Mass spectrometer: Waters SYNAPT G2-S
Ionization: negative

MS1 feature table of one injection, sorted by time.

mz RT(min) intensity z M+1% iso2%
329.048 1.22 1.8e3 - - -
412.981 1.22 1.4e3 - - -
317.084 1.22 9.8e2 - - -
331.008 1.22 8.3e2 - - -
126.055 1.22 6.4e2 - - -
176.985 1.22 6.3e2 - - -
363.081 1.22 6.2e2 - - -
679.103 1.22 3.7e2 - - -
120.011 1.22 2.8e2 - - -
289.054 1.24 4.7e3 - - -
531.239 1.24 3.7e3 - - -
170.081 1.24 1.8e3 - - -
223.107 1.24 1.6e3 - - -
146.082 1.24 1.2e3 - - -
257.075 1.24 1.1e3 - - -
230.066 1.24 1.1e3 - - -
338.048 1.24 6.7e2 - - -
261.054 1.24 5.7e2 - - -
193.013 1.24 4.4e2 - - -
365.042 1.24 4.4e2 - - -
160.061 1.24 3.8e2 - - -
226.034 1.24 3.4e2 - - -
176.082 1.24 2.7e2 - - -
165.021 1.25 4.3e3 - - -
167.034 1.25 3.3e3 - - -
565.073 1.25 2.9e3 - - -
184.061 1.25 2.7e3 - - -
191.055 1.25 2.4e3 - - -
277.001 1.25 2.3e3 - - -
172.060 1.25 2.1e3 - - -
195.050 1.25 8.7e2 - - -
275.074 1.25 6.1e2 - - -
294.057 1.25 5.2e2 - - -
260.076 1.25 4.6e2 - - -
335.143 1.25 3.2e2 - - -
158.925 1.25 3.1e2 - - -
203.018 1.25 2.5e2 - - -
188.985 1.27 4.4e3 - - -
202.071 1.27 3.3e3 - - -
117.055 1.27 2.5e3 - - -
259.092 1.27 9.8e2 - - -
183.026 1.27 8.4e2 - - -
136.039 1.27 8.2e2 - - -
323.094 1.27 8.2e2 - - -
145.050 1.27 5.2e2 - - -
435.072 1.27 3.9e2 - - -
199.000 1.27 3.4e2 - - -
481.064 1.29 3.0e3 - - -
101.024 1.29 2.2e3 - - -
243.097 1.29 2.1e3 - - -
336.906 1.29 1.8e3 - - -
320.933 1.29 1.5e3 - - -
231.991 1.29 1.5e3 - - -
219.050 1.29 9.7e2 - - -
139.039 1.29 8.3e2 - - -
158.082 1.29 7.0e2 - - -
134.047 1.29 6.7e2 - - -
148.973 1.29 6.4e2 - - -
284.074 1.29 6.0e2 - - -
470.089 1.29 5.5e2 - - -
298.952 1.29 5.2e2 - - -
140.071 1.29 4.4e2 - - -
258.990 1.32 4.9e3 1 7 -
479.078 1.32 3.4e3 - - -
281.026 1.32 2.6e3 - - -
305.053 1.32 2.0e3 - - -
657.090 1.32 1.6e3 - - -
303.026 1.32 1.2e3 - - -
369.005 1.32 1.1e3 - - -
179.034 1.32 9.0e2 - - -
130.087 1.32 8.2e2 - - -
295.127 1.32 8.0e2 - - -
133.050 1.32 7.2e2 - - -
471.921 1.32 5.5e2 - - -
217.988 1.32 5.5e2 - - -
250.038 1.33 1.9e3 - - -
383.116 1.33 1.4e3 - - -
218.011 1.33 6.1e2 - - -
202.964 1.33 4.3e2 - - -
174.076 1.35 4.0e3 - - -
141.019 1.35 3.2e3 - - -
186.076 1.35 3.0e3 - - -
248.969 1.35 1.3e3 - - -
142.087 1.35 1.1e3 - - -
147.066 1.35 1.0e3 - - -
343.912 1.35 3.8e2 - - -
123.008 1.35 2.9e2 - - -
448.920 1.37 4.6e3 - - -
108.045 1.37 3.5e3 - - -
512.061 1.37 1.3e3 1 20 54
450.918 1.37 1.2e3 - - -
169.013 1.37 7.1e2 - - -
475.104 1.37 5.9e2 - - -
114.091 1.37 5.3e2 - - -
402.068 1.37 4.6e2 - - -
252.053 1.39 2.5e3 - - -
324.927 1.39 1.1e3 - - -
155.034 1.39 1.1e3 - - -
358.074 1.40 4.5e3 - - -
143.034 1.40 2.4e3 - - -
230.011 1.40 2.3e3 - - -
639.131 1.40 9.2e2 - - -
402.049 1.40 7.1e2 - - -
341.044 1.40 5.4e2 - - -
178.050 1.40 4.4e2 - - -
144.066 1.42 4.1e3 - - -
326.049 1.42 3.7e3 - - -
213.087 1.42 1.5e3 - - -
100.076 1.42 6.4e2 - - -
202.106 1.42 4.0e2 - - -
292.137 1.42 3.5e2 - - -
456.016 1.42 2.5e2 - - -
301.101 1.44 1.4e3 - - -
367.030 1.44 1.3e3 - - -
432.122 1.44 1.3e3 - - -
202.017 1.44 9.0e2 - - -
188.092 1.44 8.1e2 - - -
535.154 1.44 6.3e2 - - -
283.090 1.44 4.9e2 - - -
196.060 1.44 3.0e2 - - -
424.033 1.45 3.7e3 1 20 -
432.980 1.45 3.6e3 - - -
493.077 1.45 2.6e3 - - -
170.045 1.45 2.1e3 - - -
481.100 1.45 1.6e3 - - -
278.068 1.45 1.6e3 - - -
172.097 1.45 1.2e3 - - -
250.037 1.45 1.2e3 - - -
267.063 1.45 6.8e2 - - -
179.055 1.45 5.7e2 - - -
341.105 1.45 5.5e2 - - -
157.014 1.45 4.5e2 - - -
452.079 1.45 4.4e2 - - -
116.035 1.47 2.7e3 - - -
296.078 1.47 2.4e3 - - -
340.064 1.47 2.0e3 - - -
241.082 1.47 2.0e3 - - -
232.027 1.47 1.9e3 - - -
290.085 1.47 1.7e3 - - -
345.138 1.47 1.3e3 - - -
259.092 1.47 1.2e3 - - -
398.141 1.47 1.1e3 - - -
327.128 1.47 1.0e3 - - -
188.055 1.47 7.2e2 - - -
254.990 1.47 5.4e2 - - -
340.101 1.47 4.7e2 - - -
363.089 1.47 4.6e2 - - -
330.129 1.47 3.8e2 - - -
197.091 1.47 3.4e2 - - -
387.111 1.47 2.9e2 - - -
479.077 1.50 3.8e3 1 26 -
305.043 1.50 2.2e3 - - -
313.054 1.50 1.8e3 - - -
286.091 1.50 1.5e3 - - -
409.119 1.50 1.4e3 - - -
123.008 1.50 1.1e3 - - -
241.045 1.50 9.5e2 - - -
172.096 1.50 8.6e2 - - -
353.107 1.50 5.5e2 - - -
485.084 1.52 3.4e3 - - -
245.058 1.52 2.2e3 - - -
501.057 1.52 2.1e3 - - -
276.107 1.52 1.2e3 - - -
723.096 1.52 1.1e3 - - -
302.084 1.52 6.1e2 - - -
340.046 1.52 5.0e2 - - -
198.040 1.52 4.6e2 - - -
490.107 1.53 3.6e3 - - -
145.097 1.53 2.5e3 - - -
379.030 1.53 2.1e3 - - -
219.076 1.53 1.9e3 - - -
397.003 1.53 1.4e3 - - -
330.073 1.53 1.1e3 - - -
261.999 1.53 9.0e2 - - -
147.012 1.53 4.1e2 - - -
260.020 1.53 3.0e2 - - -
203.996 1.55 4.8e3 - - -
297.116 1.55 4.7e3 - - -
120.012 1.55 4.1e3 - - -
251.111 1.55 2.7e3 - - -
454.187 1.55 2.3e3 1 11 -
135.044 1.55 2.1e3 - - -
171.065 1.55 1.6e3 - - -
227.054 1.55 1.6e3 - - -
287.088 1.55 1.4e3 - - -
224.961 1.55 1.3e3 - - -
389.104 1.55 1.2e3 - - -
266.032 1.55 1.1e3 - - -
208.988 1.55 8.3e2 - - -
278.999 1.55 8.1e2 - - -
470.088 1.55 6.9e2 - - -
203.055 1.55 6.1e2 - - -
274.127 1.55 6.1e2 - - -
307.100 1.55 4.5e2 - - -
300.117 1.55 4.2e2 - - -
107.050 1.55 3.8e2 - - -
238.020 1.57 4.8e3 1 11 12
172.060 1.57 2.1e3 - - -
192.980 1.57 2.0e3 - - -
440.078 1.57 1.3e3 - - -
354.078 1.57 1.2e3 - - -
341.143 1.57 1.1e3 - - -
145.050 1.57 9.9e2 - - -
200.985 1.57 8.9e2 - - -
290.030 1.57 5.6e2 - - -
151.039 1.57 4.8e2 - - -
540.965 1.57 3.9e2 - - -
309.115 1.59 4.1e3 1 12 -
220.991 1.59 1.9e3 - - -
253.037 1.59 1.3e3 - - -
293.031 1.59 1.1e3 - - -
128.071 1.59 1.1e3 - - -
243.049 1.59 1.0e3 - - -
477.083 1.59 7.6e2 - - -
230.995 1.59 3.1e2 - - -
212.054 1.59 2.5e2 - - -
237.090 1.60 2.1e3 - - -
116.071 1.60 2.0e3 - - -
368.095 1.60 9.1e2 - - -
306.116 1.60 4.7e2 - - -
266.062 1.60 3.9e2 - - -
458.027 1.60 3.8e2 - - -
372.039 1.62 4.6e3 - - -
244.081 1.62 3.6e3 - - -
160.060 1.62 3.5e3 - - -
158.081 1.62 2.2e3 - - -
184.061 1.62 2.0e3 - - -
275.021 1.62 1.9e3 - - -
418.124 1.62 1.3e3 - - -
141.019 1.62 1.2e3 - - -
410.067 1.62 1.0e3 - - -
178.051 1.62 8.2e2 - - -
427.128 1.62 7.8e2 - - -
239.995 1.62 7.7e2 - - -
508.123 1.62 7.6e2 - - -
292.048 1.62 4.9e2 - - -
211.071 1.64 4.2e3 - - -
267.071 1.64 4.0e3 - - -
219.998 1.64 3.6e3 - - -
302.079 1.64 2.3e3 - - -
234.990 1.64 1.8e3 - - -
232.081 1.64 1.7e3 - - -
239.065 1.64 1.6e3 - - -
216.032 1.64 1.2e3 - - -
452.078 1.64 1.2e3 - - -
127.039 1.64 1.0e3 - - -
179.055 1.64 9.2e2 - - -
285.052 1.64 9.0e2 - - -
757.240 1.64 7.1e2 - - -
285.107 1.64 6.7e2 - - -
274.091 1.64 5.7e2 - - -
250.073 1.65 4.7e3 - - -
139.039 1.65 3.8e3 - - -
143.034 1.65 3.8e3 - - -
121.029 1.65 2.4e3 - - -
245.058 1.65 2.3e3 - - -
339.065 1.65 2.2e3 - - -
329.048 1.65 2.1e3 - - -
435.072 1.65 2.0e3 - - -
241.044 1.65 1.5e3 - - -
279.014 1.65 1.4e3 - - -
200.055 1.65 1.2e3 - - -
505.113 1.65 1.0e3 - - -
335.095 1.65 9.6e2 - - -
317.085 1.65 9.3e2 - - -
156.066 1.65 9.1e2 - - -
209.055 1.65 8.3e2 - - -
437.070 1.65 8.1e2 - - -
260.075 1.65 6.3e2 - - -
273.059 1.68 4.4e3 - - -
281.122 1.68 4.4e3 - - -
347.095 1.68 4.2e3 - - -
429.146 1.68 2.6e3 - - -
213.038 1.68 2.1e3 - - -
361.110 1.68 1.3e3 - - -
388.085 1.68 8.6e2 - - -
358.121 1.68 8.6e2 - - -
296.097 1.70 3.0e3 - - -
262.000 1.70 2.2e3 - - -
267.052 1.70 1.3e3 - - -
148.039 1.70 1.3e3 - - -
373.072 1.70 1.1e3 - - -
417.099 1.70 1.1e3 - - -
626.095 1.70 7.3e2 - - -
252.086 1.72 4.4e3 - - -
214.071 1.72 4.1e3 - - -
291.015 1.72 3.6e3 - - -
409.040 1.72 3.4e3 - - -
288.015 1.72 3.3e3 - - -
419.114 1.72 3.0e3 - - -
230.011 1.72 2.8e3 - - -
415.083 1.72 2.7e3 - - -
491.098 1.72 2.4e3 - - -
129.055 1.72 2.3e3 - - -
115.039 1.72 2.3e3 - - -
293.085 1.72 2.3e3 - - -
169.013 1.72 2.1e3 - - -
342.080 1.72 2.0e3 - - -
243.133 1.72 2.0e3 - - -
260.021 1.72 1.7e3 - - -
211.060 1.72 1.3e3 - - -
375.086 1.72 1.2e3 - - -
308.077 1.72 1.2e3 - - -
248.058 1.72 9.2e2 - - -
299.040 1.72 9.1e2 - - -
101.060 1.72 8.4e2 - - -
267.096 1.72 8.1e2 - - -
149.025 1.72 7.0e2 - - -
249.096 1.72 6.7e2 - - -
215.054 1.72 4.7e2 - - -
471.157 1.73 4.2e3 1 28 -
341.087 1.73 2.5e3 - - -
246.006 1.73 2.2e3 - - -
339.071 1.73 2.0e3 - - -
218.102 1.73 1.8e3 - - -
295.091 1.73 1.4e3 - - -
187.060 1.73 1.4e3 - - -
227.066 1.73 1.3e3 - - -
289.138 1.73 1.0e3 - - -
445.092 1.73 9.7e2 - - -
112.040 1.73 7.5e2 - - -
115.003 1.73 7.3e2 - - -
155.034 1.73 7.1e2 - - -
166.050 1.73 7.0e2 - - -
348.084 1.73 6.5e2 - - -
276.015 1.73 6.1e2 - - -
185.044 1.73 4.9e2 - - -
277.081 1.75 4.8e3 - - -
151.039 1.75 4.0e3 - - -
294.062 1.75 3.8e3 - - -
347.142 1.75 3.4e3 - - -
306.062 1.75 3.4e3 - - -
173.008 1.75 3.1e3 - - -
625.092 1.75 3.1e3 - - -
103.003 1.75 2.8e3 - - -
246.096 1.75 2.1e3 - - -
218.011 1.75 2.1e3 - - -
273.107 1.75 2.1e3 - - -
129.019 1.75 2.1e3 - - -
157.013 1.75 1.8e3 - - -
117.019 1.75 1.7e3 - - -
377.104 1.75 1.4e3 - - -
285.019 1.75 1.3e3 - - -
257.065 1.75 1.2e3 - - -
169.050 1.75 1.1e3 - - -
533.143 1.75 9.6e2 - - -
607.142 1.75 7.5e2 - - -
276.052 1.77 4.0e3 - - -
317.132 1.77 3.6e3 - - -
305.042 1.77 3.4e3 - - -
359.059 1.77 3.3e3 - - -
232.027 1.77 2.8e3 - - -
323.132 1.77 2.7e3 - - -
425.070 1.77 2.2e3 - - -
278.068 1.77 2.2e3 - - -
435.019 1.77 2.1e3 - - -
373.109 1.77 1.9e3 - - -
331.099 1.77 1.8e3 - - -
271.988 1.77 1.5e3 - - -
258.005 1.77 1.5e3 - - -
437.033 1.77 1.5e3 - - -
261.053 1.77 1.3e3 - - -
393.046 1.77 1.2e3 - - -
262.037 1.77 8.3e2 - - -
396.088 1.77 6.5e2 - - -
290.032 1.79 4.0e3 - - -
337.025 1.79 3.6e3 - - -
345.079 1.79 2.6e3 - - -
319.057 1.79 2.6e3 - - -
563.152 1.79 2.2e3 - - -
275.111 1.79 1.9e3 - - -
275.069 1.79 1.5e3 - - -
283.127 1.79 1.3e3 - - -
411.054 1.79 1.2e3 - - -
349.109 1.79 1.2e3 - - -
195.031 1.79 1.1e3 - - -
150.056 1.79 9.4e2 - - -
431.114 1.79 7.4e2 - - -
466.094 1.79 5.8e2 - - -
157.051 1.79 4.9e2 - - -
329.084 1.80 4.2e3 - - -
172.061 1.80 3.8e3 - - -
124.040 1.80 3.6e3 - - -
304.011 1.80 3.6e3 - - -
253.117 1.80 2.7e3 - - -
266.068 1.80 2.6e3 - - -
227.055 1.80 2.4e3 - - -
403.120 1.80 2.3e3 - - -
330.080 1.80 2.3e3 - - -
310.094 1.80 2.3e3 - - -
175.060 1.80 2.2e3 - - -
487.148 1.80 1.8e3 - - -
143.034 1.80 1.8e3 - - -
147.011 1.80 1.8e3 - - -
244.027 1.80 1.6e3 - - -
269.030 1.80 1.6e3 - - -
127.039 1.80 1.5e3 - - -
314.133 1.80 1.5e3 - - -
350.051 1.80 1.4e3 - - -
343.100 1.80 1.4e3 - - -
